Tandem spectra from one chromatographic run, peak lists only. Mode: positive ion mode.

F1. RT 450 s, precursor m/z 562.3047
M/Z        intensity
118.0847   34
170.1189   33
217.1301   52
227.1021   100
245.1266   73
295.1644   100
344.1808   66
392.2161   33
455.2661   38
486.2664   32

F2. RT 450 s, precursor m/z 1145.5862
M/Z        intensity
222.0768   4
229.1520   3
230.1076   3
245.1099   5
260.1224   3
539.2906   3
540.1787   5
540.2897   3
1142.5424  3
1145.5861  100

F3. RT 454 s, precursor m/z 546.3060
M/Z        intensity
107.0856   9
119.0841   100
120.0874   19
129.0527   6
132.1006   23
135.0791   44
136.0827   9
211.1044   6
229.1528   6
241.0824   5

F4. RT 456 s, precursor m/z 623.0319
M/Z        intensity
393.9690   18
413.9767   18
415.9714   16
455.9863   21
475.9942   20
477.9879   39
540.0055   88
541.0078   11
558.0172   34
623.0315   100

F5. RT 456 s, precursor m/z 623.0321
M/Z        intensity
331.9524   14
393.9702   25
413.9767   17
415.9709   15
455.9877   22
475.9928   24
477.9890   42
540.0052   99
558.0167   34
623.0305   100

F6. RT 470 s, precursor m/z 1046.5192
M/Z        intensity
204.0817   8
222.0741   9
230.1151   11
244.1280   7
245.1142   15
332.1483   7
344.1815   7
369.0969   7
849.4236   9
1046.5212  100

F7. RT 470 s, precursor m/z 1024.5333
M/Z        intensity
245.1137   67
295.1640   58
296.1649   28
392.2169   100
511.2901   38
539.2821   82
540.2931   34
583.3230   35
652.3677   52
827.4168   25

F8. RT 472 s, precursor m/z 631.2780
M/Z        intensity
129.0668   16
147.0762   11
184.0757   27
211.1457   22
229.0967   100
229.1570   23
230.0970   16
240.0982   11
241.0813   14
258.1030   18

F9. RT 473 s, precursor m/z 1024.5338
M/Z        intensity
245.1118   80
295.1646   88
355.1604   24
392.2177   100
511.2883   27
539.2883   84
540.2911   40
583.3251   65
652.3729   58
653.3799   27

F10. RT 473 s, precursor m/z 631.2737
M/Z        intensity
147.0767   19
184.0816   13
185.0736   11
229.0972   100
229.1531   11
230.1001   26
240.0996   11
241.0803   17
258.1070   17
276.1184   11

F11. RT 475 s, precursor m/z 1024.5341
M/Z        intensity
245.1142   60
295.1634   66
355.1614   27
373.1733   25
392.2158   72
511.2903   44
539.2820   100
540.2852   35
583.3238   55
652.3673   59

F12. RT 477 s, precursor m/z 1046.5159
M/Z        intensity
160.0986   2
229.1537   2
244.1403   2
245.1120   2
274.0929   2
385.1736   2
583.3245   2
602.2610   2
849.4028   2
1046.5140  100

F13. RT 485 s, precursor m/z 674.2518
M/Z        intensity
157.0948   25
185.0912   22
188.0777   11
229.1522   21
235.0943   36
244.1330   15
245.0727   14
314.1360   14
332.1462   100
333.1447   25

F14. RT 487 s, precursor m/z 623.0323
M/Z        intensity
331.9519   12
393.9691   20
413.9763   16
415.9721   12
455.9859   21
475.9930   24
477.9894   39
540.0051   100
558.0165   35
623.0318   100

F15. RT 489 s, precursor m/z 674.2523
M/Z        intensity
136.0755   7
157.0945   11
185.0905   34
186.0963   7
217.0854   6
235.0920   25
244.1271   12
268.1339   6
332.1442   100
333.1524   19

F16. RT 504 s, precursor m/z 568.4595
M/Z        intensity
102.0904   14
123.1174   7
282.2795   12
309.3297   6
310.3088   10
311.2928   37
368.3505   100
369.3554   28
394.3742   6
568.4641   16

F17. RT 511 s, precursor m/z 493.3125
M/Z        intensity
112.0376   7
130.0647   8
182.0479   9
229.1524   7
236.9496   10
333.1798   9
430.1340   6
446.3455   17
447.3495   6
493.3187   100

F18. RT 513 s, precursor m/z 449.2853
M/Z        intensity
138.0556   9
163.1112   9
168.1341   6
175.0836   11
229.0998   6
321.2537   9
339.2686   9
404.2874   6
414.3085   8
449.2877   100

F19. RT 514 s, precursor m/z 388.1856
M/Z        intensity
156.0786   11
167.0567   17
183.0865   27
184.0743   57
185.0807   12
224.0612   11
225.0416   100
229.0983   28
230.0975   11
299.0611   41

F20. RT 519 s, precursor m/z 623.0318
M/Z        intensity
393.9708   20
413.9782   15
415.9714   13
455.9877   22
475.9938   26
477.9885   40
540.0056   100
541.0107   14
558.0164   35
623.0308   93

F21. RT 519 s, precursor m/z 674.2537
M/Z        intensity
157.0960   11
167.0775   7
185.0911   40
229.1544   14
235.0934   33
245.0785   7
314.1348   10
315.1266   7
332.1456   100
333.1479   11

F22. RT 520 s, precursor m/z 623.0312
M/Z        intensity
393.9706   20
413.9765   14
415.9703   15
455.9861   22
475.9925   21
477.9894   36
540.0053   96
541.0092   12
558.0157   32
623.0308   100

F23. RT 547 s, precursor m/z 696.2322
M/Z        intensity
187.1047   9
324.1530   15
354.1261   14
409.1632   9
453.1985   25
454.1956   11
549.1754   9
567.2014   35
693.4740   9
696.2347   100

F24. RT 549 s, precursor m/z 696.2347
M/Z        intensity
215.1401   9
282.2783   14
309.3285   9
324.1494   16
327.3370   10
453.1962   31
454.2029   12
567.1910   29
568.1993   12
696.2325   100

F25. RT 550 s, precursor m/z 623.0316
M/Z        intensity
331.9550   13
393.9714   25
413.9763   15
415.9736   16
455.9883   19
475.9942   26
477.9896   38
540.0064   100
558.0170   35
623.0316   87

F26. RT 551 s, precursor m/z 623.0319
M/Z        intensity
393.9698   25
413.9772   15
415.9716   15
455.9867   18
475.9930   25
477.9882   38
540.0059   100
541.0099   13
558.0162   34
623.0321   93

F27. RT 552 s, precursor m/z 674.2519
M/Z        intensity
157.0959   14
174.9701   8
185.0932   14
235.0932   31
244.1291   11
313.0960   8
332.1429   100
333.1486   14
395.2626   9
648.5374   8

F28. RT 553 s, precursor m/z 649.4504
M/Z        intensity
158.9750   6
169.1336   10
174.9721   21
236.1043   5
244.1277   14
263.1034   6
310.2241   6
396.2573   11
647.4701   9
649.4511   100

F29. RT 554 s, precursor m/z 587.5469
M/Z        intensity
138.0949   9
201.1259   7
229.0521   7
260.9747   7
383.2339   6
413.0631   6
558.0217   33
559.0202   8
586.0464   7
587.5503   100

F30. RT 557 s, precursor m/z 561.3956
M/Z        intensity
182.1219   3
225.0875   3
229.1523   3
244.1324   3
271.1255   4
282.2787   13
309.3275   5
310.3100   12
559.5135   9
561.3981   100

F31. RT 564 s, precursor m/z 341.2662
M/Z        intensity
138.0913   5
163.0733   6
170.0842   6
181.0567   5
193.0963   9
212.1111   5
228.0453   5
294.1740   12
339.1588   8
341.2650   100

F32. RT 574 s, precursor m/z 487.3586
M/Z        intensity
156.0999   3
176.0707   3
197.1264   4
227.0968   3
232.1153   3
262.1102   4
444.2072   3
444.3493   10
445.3483   3
487.3595   100

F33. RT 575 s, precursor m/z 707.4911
M/Z        intensity
229.1642   5
243.1289   3
244.1281   45
270.2389   6
339.2876   7
366.1658   4
366.1986   8
437.1925   3
705.4731   3
707.4913   100

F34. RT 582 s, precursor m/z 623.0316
M/Z        intensity
393.9689   21
413.9760   15
415.9727   14
455.9866   21
475.9923   23
477.9879   38
540.0051   100
541.0085   14
558.0164   33
623.0309   100

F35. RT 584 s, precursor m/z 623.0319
M/Z        intensity
393.9708   23
413.9766   15
415.9731   13
455.9872   17
475.9938   23
477.9889   37
540.0057   100
541.0089   15
558.0165   37
623.0316   93

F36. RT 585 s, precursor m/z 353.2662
M/Z        intensity
112.0709   60
135.1204   73
166.0775   43
168.1033   100
219.1502   47
293.1304   56
306.1334   63
307.1677   61
308.1346   66
351.1939   79

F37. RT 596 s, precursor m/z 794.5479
M/Z        intensity
132.1003   28
495.2640   60
496.2710   22
551.3282   91
552.3312   38
607.3898   100
608.3946   45
663.4522   69
664.4576   28
665.4592   10

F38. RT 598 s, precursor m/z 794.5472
M/Z        intensity
132.1009   21
439.1998   11
495.2668   77
496.2699   28
551.3286   92
552.3298   40
607.3898   100
608.3939   47
663.4533   67
664.4578   34

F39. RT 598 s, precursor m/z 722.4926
M/Z        intensity
439.2032   20
495.2660   91
496.2673   22
551.3279   83
552.3323   34
607.3904   71
608.3945   30
663.4540   34
664.4539   16
685.4349   100

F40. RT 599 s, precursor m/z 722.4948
M/Z        intensity
439.2051   20
495.2663   81
496.2688   25
551.3279   100
552.3297   37
607.3912   70
608.3945   21
663.4532   28
664.4592   18
685.4339   83

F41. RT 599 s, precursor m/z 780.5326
M/Z        intensity
118.0858   20
495.2650   84
496.2686   23
551.3273   93
552.3328   33
607.3918   100
608.3952   42
609.3905   14
663.4554   68
664.4581   28

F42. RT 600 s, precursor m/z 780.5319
M/Z        intensity
116.0708   14
439.2055   15
495.2651   87
496.2680   35
551.3287   100
552.3343   34
607.3898   93
608.3950   37
663.4510   62
664.4562   34

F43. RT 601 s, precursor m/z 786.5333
M/Z        intensity
124.0866   100
125.0806   34
126.0782   4
495.2643   16
496.2701   5
551.3329   13
552.3340   6
607.3923   18
608.3863   6
663.4573   8

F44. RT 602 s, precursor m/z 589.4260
M/Z        intensity
132.1089   1
205.0379   1
229.1520   1
298.1425   2
322.1428   2
558.0138   2
559.0223   2
586.0513   1
587.5496   13
589.4267   100

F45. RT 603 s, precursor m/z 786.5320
M/Z        intensity
124.0865   100
125.0824   25
126.0728   3
495.2661   17
496.2680   4
551.3263   15
552.3299   7
607.3907   8
608.3931   9
663.4593   7

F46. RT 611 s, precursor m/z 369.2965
M/Z        intensity
97.0591    4
112.0756   4
116.0770   4
120.0752   4
207.0758   4
236.0665   5
238.0977   4
307.1408   6
327.1633   5
369.2956   100

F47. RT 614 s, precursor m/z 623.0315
M/Z        intensity
331.9518   13
393.9705   18
413.9764   15
415.9721   14
455.9864   18
475.9919   23
477.9883   37
540.0048   95
558.0152   32
623.0305   100

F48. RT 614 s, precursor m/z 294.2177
M/Z        intensity
125.0694   24
137.0695   28
221.1649   32
237.1172   18
247.1026   14
247.1417   22
248.1466   16
249.1588   100
250.1668   14
294.2166   30

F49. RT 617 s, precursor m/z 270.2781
M/Z        intensity
126.0905   11
168.1025   34
169.0829   13
183.1134   13
189.1084   13
207.1529   13
225.1586   59
226.1550   29
254.2456   13
270.2784   100

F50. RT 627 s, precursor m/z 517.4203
M/Z        intensity
95.0825    5
109.1027   3
132.1015   32
133.1001   4
149.1324   2
151.1522   2
163.1470   4
175.1466   4
193.1608   4
515.3923   100

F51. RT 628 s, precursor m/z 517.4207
M/Z        intensity
95.0851    4
107.0839   5
109.0980   3
128.1082   3
132.1005   44
133.1040   5
175.1477   4
193.1588   5
228.1942   3
515.3920   100

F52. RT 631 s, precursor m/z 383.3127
M/Z        intensity
112.0750   9
126.0883   8
234.1108   11
279.1710   6
291.1704   25
336.2281   30
337.2262   6
341.3598   10
381.2871   27
383.3142   100

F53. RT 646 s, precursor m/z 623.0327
M/Z        intensity
393.9711   19
413.9766   12
415.9732   19
455.9888   16
475.9926   19
477.9884   30
540.0052   100
541.0109   11
558.0170   28
623.0311   86

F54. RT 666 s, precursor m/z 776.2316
M/Z        intensity
223.0616   42
225.0444   31
285.0086   28
299.0616   72
300.0629   27
355.0689   100
356.0714   41
359.0289   61
373.0825   22
429.0910   23

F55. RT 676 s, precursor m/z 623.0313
M/Z        intensity
331.9547   16
393.9717   27
413.9781   22
455.9897   16
475.9972   16
477.9898   35
540.0089   100
541.0057   14
558.0169   36
623.0328   97

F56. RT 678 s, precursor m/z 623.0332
M/Z        intensity
351.9615   12
393.9722   21
413.9769   16
415.9728   13
455.9842   19
475.9963   22
477.9874   42
540.0067   100
558.0169   31
623.0327   85

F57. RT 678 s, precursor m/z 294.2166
M/Z        intensity
125.0714   39
137.0684   29
193.1344   12
201.1014   13
221.1656   44
237.1165   15
247.1411   33
249.1609   100
250.1605   16
294.2186   51

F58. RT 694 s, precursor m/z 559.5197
M/Z        intensity
103.0132   4
127.0384   5
168.0992   6
203.1143   5
226.0070   8
244.0641   4
329.1737   4
407.1806   5
473.1855   5
559.5211   100

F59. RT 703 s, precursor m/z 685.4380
M/Z        intensity
107.0846   6
133.0864   9
138.0568   6
222.0140   6
244.1224   6
247.9928   6
412.1340   6
473.2957   5
535.2766   5
685.4363   100

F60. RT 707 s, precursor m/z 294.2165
M/Z        intensity
125.0692   26
137.0715   11
158.0607   15
191.1156   9
193.1344   13
221.1646   19
247.1449   30
248.1473   8
249.1603   100
250.1686   9

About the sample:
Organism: Staphylococcus aureus
Instrument: maXis
Study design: Cutibacterium acnes and Staphylococcus aureus skin bacteria were grown alone and together in BHI medium under anaerobic conditions for several days. Culture supernatants were profiled by LC-MS/MS to find metabolites changed by coculture, alongside medium and analysis blanks.
Treatment: monoculture
Material: culture supernatant
Medium: BHI broth, anaerobic
Strain: JE2
Extract: methanol-water (4:1)
Time: day 7
Study: C.acnes and S.aureus BHI coculture
